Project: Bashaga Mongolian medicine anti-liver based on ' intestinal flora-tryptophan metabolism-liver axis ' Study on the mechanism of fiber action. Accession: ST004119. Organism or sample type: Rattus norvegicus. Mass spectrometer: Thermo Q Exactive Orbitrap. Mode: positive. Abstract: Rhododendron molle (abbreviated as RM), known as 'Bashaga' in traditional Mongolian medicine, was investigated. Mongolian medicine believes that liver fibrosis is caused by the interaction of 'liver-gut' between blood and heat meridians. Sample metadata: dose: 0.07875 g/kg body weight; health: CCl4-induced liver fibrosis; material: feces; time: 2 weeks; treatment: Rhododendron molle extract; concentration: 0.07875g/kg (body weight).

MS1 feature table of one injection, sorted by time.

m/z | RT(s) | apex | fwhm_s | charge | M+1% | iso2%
158.191 | 220 | 7.4e5 | 13 | - | - | -
175.148 | 220 | 7.2e5 | 21 | - | - | -
255.159 | 220 | 7.0e5 | 25 | - | - | -
625.360 | 220 | 5.9e5 | 10 | - | - | -
390.285 | 220 | 5.7e5 | 8 | - | - | -
191.070 | 220 | 5.3e5 | 21 | - | - | -
135.081 | 220 | 5.1e5 | 36 | - | - | -
193.050 | 220 | 5.1e5 | 8 | - | - | -
617.331 | 220 | 4.8e5 | 8 | - | - | -
271.097 | 220 | 3.7e5 | 11 | - | - | -
401.123 | 220 | 3.7e5 | 8 | - | - | -
139.076 | 220 | 3.1e5 | 89 | - | - | -
261.149 | 220 | 3.1e5 | 36 | - | - | -
195.102 | 220 | 2.9e5 | 34 | - | - | -
145.065 | 220 | 2.8e5 | 15 | - | - | -
219.065 | 222 | 2.3e6 | 10 | - | - | -
175.076 | 222 | 1.5e6 | 10 | - | - | -
191.082 | 222 | 1.5e6 | 8 | - | - | -
234.207 | 222 | 1.1e6 | 8 | - | - | -
205.086 | 222 | 9.4e5 | 23 | - | - | -
278.233 | 222 | 7.8e5 | 8 | - | - | -
432.332 | 222 | 5.9e5 | 8 | - | - | -
217.123 | 222 | 3.6e5 | 49 | - | - | -
591.318 | 225 | 1.7e6 | 13 | 1 | 35 | -
331.118 | 225 | 1.5e6 | 15 | - | - | -
521.395 | 225 | 9.0e5 | 13 | 1 | 36 | -
365.196 | 225 | 8.4e5 | 21 | - | - | -
235.133 | 225 | 7.1e5 | 34 | - | - | -
347.113 | 225 | 5.1e5 | 23 | - | - | -
385.127 | 225 | 4.4e5 | 11 | - | - | -
549.401 | 225 | 3.8e5 | 8 | - | - | -
371.113 | 225 | 3.3e5 | 10 | - | - | -
293.138 | 225 | 3.0e5 | 15 | - | - | -
344.279 | 225 | 3.0e5 | 13 | - | - | -
439.317 | 227 | 2.3e6 | 17 | - | - | -
426.064 | 227 | 2.1e6 | 11 | - | - | -
167.070 | 227 | 1.8e6 | 23 | - | - | -
208.097 | 227 | 1.5e6 | 13 | - | - | -
398.310 | 227 | 1.5e6 | 13 | - | - | -
295.227 | 227 | 1.3e6 | 23 | 1 | 22 | -
